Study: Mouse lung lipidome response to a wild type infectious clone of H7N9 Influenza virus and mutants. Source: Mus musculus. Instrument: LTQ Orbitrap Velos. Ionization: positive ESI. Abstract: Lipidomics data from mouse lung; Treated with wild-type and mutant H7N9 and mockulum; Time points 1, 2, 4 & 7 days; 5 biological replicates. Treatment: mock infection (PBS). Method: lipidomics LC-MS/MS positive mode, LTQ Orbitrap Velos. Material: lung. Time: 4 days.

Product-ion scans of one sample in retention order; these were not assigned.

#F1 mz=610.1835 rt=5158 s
355.0698:999
285.0096:293
221.0842:283
299.0619:190
149.0449:157
281.0512:154
239.0947:128
400.9847:119
283.2632:100
415.0366:98
418.9957:58
266.9987:55
344.9762:42
167.0551:34
100.1121:32

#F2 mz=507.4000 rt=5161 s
489.3996:999
462.3884:542
507.4059:479
449.7726:455
447.3311:390
471.3772:162
448.2818:146
490.4137:145
461.3922:117
433.3304:94
419.2811:76
389.3112:63
253.0970:58
403.3586:54
375.3121:52
445.4286:52
377.3682:50
465.3632:49
431.3657:45
225.0884:44
345.2111:43
391.3114:40

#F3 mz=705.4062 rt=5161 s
259.0649:999
184.0733:560
469.3272:260
579.3600:107
453.2198:98
123.0409:68
255.1183:55
185.0784:53
181.0824:48
636.7863:44
564.8227:43
268.2844:43
523.9662:41
122.0413:41
668.3574:40
445.1229:39
362.2860:37
109.0997:36
284.8953:36
337.9399:33

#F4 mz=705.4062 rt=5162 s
469.3294:999
258.9971:627
687.5994:244
579.2590:103
645.4325:85
647.2744:63
183.9413:57
686.7664:44
688.5472:41
575.3478:40
631.4086:36

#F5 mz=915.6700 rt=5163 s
469.3404:999
897.9188:157
855.7743:64
897.2280:52
857.0889:49
830.7816:30

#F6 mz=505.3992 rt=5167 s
487.4469:999
445.3724:353
488.4508:258
469.5588:204
447.4836:110
417.4466:94
462.3755:90
497.1426:89
311.2709:81
375.4022:78
470.3103:78
446.8114:74
423.2466:68
448.4234:58
333.6655:57
391.2957:56
269.1712:56
461.4843:52
378.0744:50
359.2945:50
421.3511:48
259.1173:46

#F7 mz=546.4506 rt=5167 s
447.3958:999
529.5073:333
528.5770:181
486.2516:62
488.4204:51
461.3669:34
458.3726:31

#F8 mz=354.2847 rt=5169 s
103.0441:999
175.0295:700
337.1619:318
336.3594:63

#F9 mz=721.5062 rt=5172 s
184.0732:999
185.0762:141
181.0839:73
100.1121:69
652.7480:50
625.2365:49
389.4814:45
312.7427:44
105.0162:41
192.1255:41
129.9399:37

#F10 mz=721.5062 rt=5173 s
703.5339:999
661.5408:702
704.5323:278
663.5204:259
184.0786:233
647.4485:166
623.5861:159
533.3984:137
591.3344:122
517.2808:114
636.6123:113
547.5642:107
664.4928:100
465.2958:98
463.1806:88
184.9622:85
559.4924:84
645.3544:84
436.9310:82
401.1612:81
595.3245:80
675.5496:76

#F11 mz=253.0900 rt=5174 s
168.9839:999
108.9266:417
211.0308:214
132.9629:146
126.9372:112
195.0357:55
100.1123:53
116.9680:50
150.9733:47
235.1678:41
179.0677:38
217.1580:37

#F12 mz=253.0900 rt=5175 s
211.0072:999
235.1438:594
195.0465:249
193.0363:177
217.1844:117
169.0759:82
207.0776:74
179.1462:55
209.9992:50
123.1276:44
211.9304:43
175.0812:35
197.0159:32

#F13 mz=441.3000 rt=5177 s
423.4021:999
381.3005:622
283.1658:446
269.2206:403
424.2421:366
315.2225:326
353.2406:308
311.2088:272
383.2042:261
237.1581:211
367.2212:180
395.4074:166
123.0455:161
309.1901:161
323.2160:153
295.1953:147
253.2553:146
255.1776:143
195.1615:137
129.0436:131
399.3452:121
251.1544:121

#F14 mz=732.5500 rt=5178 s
184.0133:999
714.5527:292
715.5298:277
672.5155:80
674.4646:49
673.6803:37
392.1667:36
696.6235:36
644.5232:34
591.5918:33
647.0234:33
658.4338:31

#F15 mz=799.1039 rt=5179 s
184.0733:999
429.0644:403
146.9818:258
100.1120:152
314.9236:145
739.5624:98
593.5923:86
123.0416:80
770.9205:78
511.2563:76
505.9516:66
334.2163:65
362.3204:64
414.0664:62
297.2043:62
273.3180:61
470.5073:58
91.1046:57
97.1031:54

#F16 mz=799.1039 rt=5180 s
781.6849:999
739.6071:870
780.6840:500
740.5942:438
755.6289:390
184.0503:154
741.5106:153
525.4312:153
710.8763:139
711.8740:138
738.9723:122
605.2545:117
669.6223:116
429.1785:106
771.5322:88
756.6898:86
552.5426:85
657.6777:84
411.0510:83
524.3942:83
766.6709:82
714.6345:81

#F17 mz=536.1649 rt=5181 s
299.0619:999
281.0513:850
149.0449:612
415.0368:405
344.9765:265
359.0288:152
221.0841:136
341.0178:121
167.0554:110
223.0636:106
326.9659:86
239.0948:64
147.0655:56
100.1121:54
417.8564:52
225.0432:42
476.8721:34

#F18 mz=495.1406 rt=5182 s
259.0650:999
439.2033:239
383.1408:126

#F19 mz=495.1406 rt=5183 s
259.0302:999
439.2213:256
477.3959:72
476.3566:41

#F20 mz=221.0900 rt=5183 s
221.0881:999
118.9839:327
161.0307:290
179.0414:84
104.9682:34
132.9994:24
160.9268:19
116.9681:19
102.9527:14

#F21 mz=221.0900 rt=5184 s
203.1265:999
161.0331:319
163.1589:144
165.1479:97
193.2264:95
179.0860:87
203.9602:82
162.0859:77
175.0923:73
123.1542:71
133.1007:63
125.0450:61
137.1254:59
121.1520:39
145.1137:38
159.1389:38
109.1082:34
111.1392:33
151.0431:30

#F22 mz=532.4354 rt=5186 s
515.3795:999
514.4414:591
433.2819:322
472.2971:190
474.3187:129
473.3531:92
497.3790:90
445.4314:77
403.3236:73
447.4759:66
458.4365:59
397.3638:57
475.3008:53
488.3459:50
443.1018:47
296.1833:46
490.4773:44
254.9940:43
487.5878:42
402.3502:41
469.5097:40
393.4063:40

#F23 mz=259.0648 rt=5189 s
241.2249:999
217.0829:708
242.1727:636
199.1898:406
157.0204:241
175.0902:156
218.1118:146
177.1962:133
163.1174:111
223.9966:98
141.1791:93
198.1586:90
150.9669:90
195.1791:87
126.0158:84
171.2164:84
189.9846:80
231.2484:80
147.0035:76
135.0157:67
113.0600:61
114.9929:61

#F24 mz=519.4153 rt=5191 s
501.4328:999
519.4122:855
461.3731:318
459.4308:273
502.3931:250
445.3453:152
431.2870:125
500.4471:120
255.0316:120
281.1322:115
473.4239:110
483.3477:109
387.1568:105
371.2350:98
457.4594:94
195.0211:89
503.2513:83
237.0582:79
403.2646:78
462.1933:74
313.0921:70
443.2763:68

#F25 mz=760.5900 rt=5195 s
183.9634:999
742.5935:345
505.1118:187
280.9916:186
431.1724:106
743.4718:87
282.9827:86
281.9829:80
619.6962:79
503.1847:58
504.2683:57
700.7649:55
724.6117:54
702.7426:51
430.0394:49
355.0719:45
506.2214:45
184.9273:45
701.7169:39
672.5911:36
429.1225:32
341.0198:32

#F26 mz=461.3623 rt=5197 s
149.0234:999
461.3592:156
255.1203:98
100.1120:87
387.1698:84
269.1357:71
181.0835:61
195.0988:38
123.0416:34

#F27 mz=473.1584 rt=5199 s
195.0359:999
116.9681:339
361.1565:177
237.0826:152
296.9417:111
267.1202:111
209.0784:108
103.0755:102
181.0835:78
255.1208:77
123.0418:75
417.2199:72
305.0938:68
195.0988:65
341.1589:50
325.1632:49
207.1001:48
197.0770:39
193.0829:39
217.0185:38
281.1362:37
167.1539:35

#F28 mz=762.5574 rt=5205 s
184.0733:999
100.1123:884
551.3276:133
607.3907:101
495.2650:64
185.0771:44

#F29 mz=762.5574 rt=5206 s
663.4576:999
183.9986:227
744.4574:110
607.5114:65
745.6924:38

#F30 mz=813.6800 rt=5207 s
183.9698:999
795.7018:493
628.5875:223
754.6703:97
753.5775:93
673.5886:76
796.6360:63
755.6436:60
756.6064:59
739.6691:33
728.3999:31

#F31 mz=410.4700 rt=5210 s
410.4645:999
216.9522:102
392.2754:97
393.3538:47
350.1767:21
374.3005:15
375.2647:11
351.1644:9
352.2557:9
100.1228:8
369.1218:8
267.1555:8
336.3181:7
164.1223:7
365.3702:7
368.2271:7
349.2225:6
323.1838:6
239.2235:6
193.1753:6
322.2519:5
237.1447:5

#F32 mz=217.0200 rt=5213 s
198.9676:999
175.9091:910
157.0113:814
173.0147:689
154.9856:683
157.9670:303
175.0750:247
189.1411:222
200.0206:207
111.0779:187
159.0986:166
185.0728:164
128.9623:153
174.1578:136
135.0879:118
171.1640:103
147.0737:93
155.8844:85
127.1237:80
161.1247:72
172.0616:57
115.0528:55

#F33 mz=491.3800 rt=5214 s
473.3609:999
431.3200:406
474.3232:220
433.4162:178
403.2562:162
435.1501:154
483.1252:119
417.2514:110
392.3174:109
449.8829:103
391.3139:79
329.2768:71
361.3247:69
319.3263:60
445.4322:55
434.3772:55
193.0509:53
436.3775:50
389.2883:50
455.4536:50
432.2560:49
429.2994:48

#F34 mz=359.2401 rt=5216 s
341.2436:999
342.1578:420
317.0771:273
271.1273:230
285.1398:219
301.1744:214
299.0844:194
123.1084:176
211.1588:153
197.1771:144
324.2457:123
331.2714:105
314.2364:96
191.1607:94
261.2390:92
137.0230:92
213.0829:88
316.1717:86
231.1457:81
278.3355:79
255.1417:78
311.1245:75

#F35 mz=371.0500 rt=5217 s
328.9374:999
259.1026:840
355.0151:574
353.1544:421
241.1945:259
194.9926:251
128.9790:233
146.9572:217
310.9557:194
294.8744:111
352.2925:93
354.1131:68
255.0935:56
283.0812:55
297.2565:54
313.1879:53
335.1531:45
106.0657:45
111.0331:44
211.0421:43
160.9502:41
325.3144:40

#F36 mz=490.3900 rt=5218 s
472.4221:999
490.3835:776
473.2878:658
391.1483:544
445.3267:329
455.1278:228
430.3033:165
431.4119:152
450.0157:148
432.3342:140
433.3595:116
435.1716:113
482.0013:93
454.1527:89
402.2010:86
434.3122:77
419.3673:73
404.3943:70
403.3784:65
405.4021:60
428.3905:58
446.4506:58

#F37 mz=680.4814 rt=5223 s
662.5273:999
624.3296:460
663.5297:400
620.5413:143
645.7041:87
608.4235:81
644.9881:78
568.4325:78
627.1799:73
606.6257:73
622.5289:70
621.5975:60
636.5162:60
592.8784:54
629.8690:44
595.3415:43
607.4933:43
563.5303:40
567.5884:39
604.4022:37
532.5303:36
619.6676:35

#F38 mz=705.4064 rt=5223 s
259.0649:999
184.0731:465
469.3282:241
579.3627:139
181.0839:99
453.2168:91
255.1200:51
195.0992:42
327.0688:40
485.5476:38
701.0699:37
132.0612:36
327.1872:35
123.0416:35
441.4589:31

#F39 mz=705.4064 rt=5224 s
469.3419:999
258.9514:659
687.6174:216
579.4548:133
645.4256:118
686.8868:61
184.0313:42
643.6484:38
688.5526:37
517.3539:32

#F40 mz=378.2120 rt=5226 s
360.2411:999
361.2196:493
318.1555:258
319.1229:220
99.0445:180
359.4198:170
113.0911:165
343.1712:158
290.2533:157
115.0529:147
332.3120:139
342.2469:132
320.1659:122
123.1363:118
289.2442:118
265.1674:101
100.1353:98
362.0849:95
248.1705:95
111.1228:95
314.2572:91
336.2339:80

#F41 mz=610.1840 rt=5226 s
355.0700:999
285.0099:300
221.0843:290
299.0619:189
149.0449:157
281.0514:144
239.0949:128
400.9846:114
283.2635:102
415.0365:80
418.9955:56
266.9988:54
344.9765:50
167.0557:40
100.1122:37

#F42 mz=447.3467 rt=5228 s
289.0497:999
141.0838:638
307.1379:305
99.0833:149
85.0628:140
148.9583:41

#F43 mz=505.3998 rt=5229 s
487.4255:999
445.3387:848
446.8300:468
497.0077:253
488.4433:231
283.0744:211
431.3580:207
447.4925:176
391.3618:169
460.5191:155
469.5628:152
417.2549:151
361.3760:134
405.3394:111
423.1740:100
333.4050:97
371.4032:92
369.2839:90
448.4514:84
429.2745:81
443.4969:77
123.1202:76

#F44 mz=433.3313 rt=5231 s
275.1099:999
289.1280:902
141.0873:666
127.0651:566
320.9078:540
322.9331:436
85.0691:297
293.1534:260
307.1945:220
415.3571:203
149.0052:153
99.0748:141
416.3831:61
318.9867:57
372.9708:49
208.9514:44
210.9814:44
414.3951:37
321.8720:36
345.2409:35
324.0708:32

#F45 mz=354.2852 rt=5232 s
103.0586:999
175.0252:663
337.2010:307
336.3704:72

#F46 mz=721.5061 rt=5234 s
184.0731:999
185.0766:126
195.1010:72
495.2555:55
109.1023:51
100.1136:51
123.0417:51
167.8809:45
181.0842:44
406.2618:42
239.8292:42
113.0797:40

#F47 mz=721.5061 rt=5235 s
661.5571:999
703.7257:777
647.4377:476
703.0934:375
589.5382:289
704.5734:250
623.5697:242
183.9876:231
591.3723:225
399.1079:222
517.2966:212
663.5406:197
533.4226:173
531.4470:168
457.3261:160
515.3824:152
605.5112:152
578.5308:146
597.5437:138
573.4507:137
327.2289:128
621.4581:127

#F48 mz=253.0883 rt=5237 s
168.9841:999
108.9267:682
132.9630:215
211.0310:189
126.9373:128
116.9682:73
195.0360:66
100.1123:61
179.0678:54
150.9738:47
217.1581:37
235.1667:37
195.1001:36
109.1013:35
123.0805:35
149.1328:34

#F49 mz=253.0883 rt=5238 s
210.9768:999
235.1243:511
195.0560:218
193.0815:165
217.1699:130
207.1966:83
179.0850:56
169.0742:43
236.2186:38
137.1596:37
122.9634:34
165.0413:32

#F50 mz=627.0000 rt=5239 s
584.9993:999
609.5272:831
341.2980:650
569.0884:616
540.9123:498
608.7086:484
451.1461:297
352.8426:265
567.4923:265
566.4919:263
610.5118:248
553.3411:206
495.4089:197
497.3660:186
585.9628:170
351.2910:164
455.3859:149
381.1880:142
309.1957:126
467.4603:126
439.2575:120
335.2122:120

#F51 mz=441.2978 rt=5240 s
441.2972:999
423.2166:326
381.2220:186
424.3670:176
269.2019:96
315.2154:88
353.2454:87
311.2463:74
283.1563:70
309.1027:69
383.2818:69
251.1580:61
367.2321:57
395.3813:56
259.1326:52
237.1172:49
323.1624:49
253.1516:48
287.2832:44
111.0487:36
221.1116:36
432.8195:34

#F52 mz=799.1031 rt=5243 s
739.6562:999
781.7777:766
780.7024:486
740.6569:301
755.6187:285
741.5823:242
738.6471:164
605.1461:153
756.5563:152
657.6558:142
737.4706:136
411.0220:128
711.7581:121
184.0975:110
765.5876:109
687.9519:100
609.1874:95
429.1809:94
669.4971:89
475.3300:83
725.7076:82
763.6621:79

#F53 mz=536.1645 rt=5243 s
299.0619:999
281.0512:799
149.0448:624
415.0366:410
344.9763:281
359.0288:150
221.0842:133
167.0554:129
341.0176:115
223.0635:109
326.9657:83
239.0951:57
100.1123:51
417.8568:50
147.0658:47
225.0432:46
476.8695:37

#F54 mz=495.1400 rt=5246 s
259.0650:999
439.2032:185
383.1408:60

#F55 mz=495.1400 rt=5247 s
259.0052:999
439.2348:252
477.3731:91
435.3404:53
476.3913:45

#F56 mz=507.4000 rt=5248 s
489.5085:999
462.3708:694
447.3512:375
449.4335:221
450.1391:212
461.3291:154
488.8639:128
490.3576:125
471.3885:115
419.1991:100
445.4301:91
433.3115:88
448.3225:85
393.1926:82
407.3448:76
389.3878:63
359.2926:56
377.3350:49
431.4202:49
225.0071:47
361.2699:45
464.4272:44

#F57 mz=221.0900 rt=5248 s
221.0878:999
118.9838:521
161.0306:386
179.0413:128
104.9681:57
116.9682:36
132.9993:33
102.9525:25
160.9267:21

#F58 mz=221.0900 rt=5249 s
203.0718:999
161.0317:397
175.1688:189
178.9775:174
165.0663:113
163.0858:113
177.1139:90
193.1722:87
204.0511:60
137.1717:54
178.1158:50
138.9865:49
179.9769:47
151.0617:42
113.0345:41
125.1186:38
147.1812:33
111.0905:32
85.0417:32
130.9904:31

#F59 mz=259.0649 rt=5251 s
241.1472:999
216.9998:643
242.1819:509
199.1023:324
156.9942:263
231.0950:192
215.1128:177
177.1883:147
151.1300:124
184.9891:114
213.0823:100
198.1843:95
225.1749:94
153.0352:89
135.9688:85
211.0887:80
111.1510:79
203.0419:75
171.2208:74
227.1909:68
216.0810:65
134.9067:63

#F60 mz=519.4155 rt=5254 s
501.3742:999
459.2758:319
461.3990:299
502.3534:192
445.2896:150
431.2862:144
313.1851:144
403.2727:129
255.0800:123
327.2630:112
500.5144:99
253.1285:98
387.2455:96
503.2340:91
181.0673:91
329.0923:86
420.3196:79
483.3485:77
417.3221:76
457.3984:76
460.3165:68
283.1388:65

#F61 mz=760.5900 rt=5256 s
183.9605:999
742.6887:267
505.0959:205
281.0121:138
743.6075:98
503.1454:90
282.9631:74
431.0764:69
700.5173:65
504.1597:64
281.9282:53
606.7265:49
702.5691:46
506.1421:43
741.8143:42
430.1764:41
429.1267:37
675.4489:33
184.9492:31
355.0843:31
701.5874:30

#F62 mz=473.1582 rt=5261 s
195.0359:999
116.9680:354
237.0826:137
361.1582:106
103.0753:92
296.9418:81
267.1190:77
181.0829:75
123.0416:70
417.2191:63
305.0928:60
209.0789:56
281.1350:50
255.1194:49
195.0988:46
134.9784:34
167.1548:34
325.1620:33
265.1441:32
207.0972:32
193.0824:32
341.1555:30

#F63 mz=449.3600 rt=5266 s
291.1406:999
290.1953:987
431.3772:828
141.1007:766
142.0992:672
309.1958:366
289.1544:337
308.1988:316
389.3935:257
143.1021:201
391.3080:123
432.4105:119
307.0984:97
375.1931:84
361.3299:72
413.3935:67
347.3199:61
433.2368:60
392.6669:54
403.4579:46
287.9655:44
390.3116:42
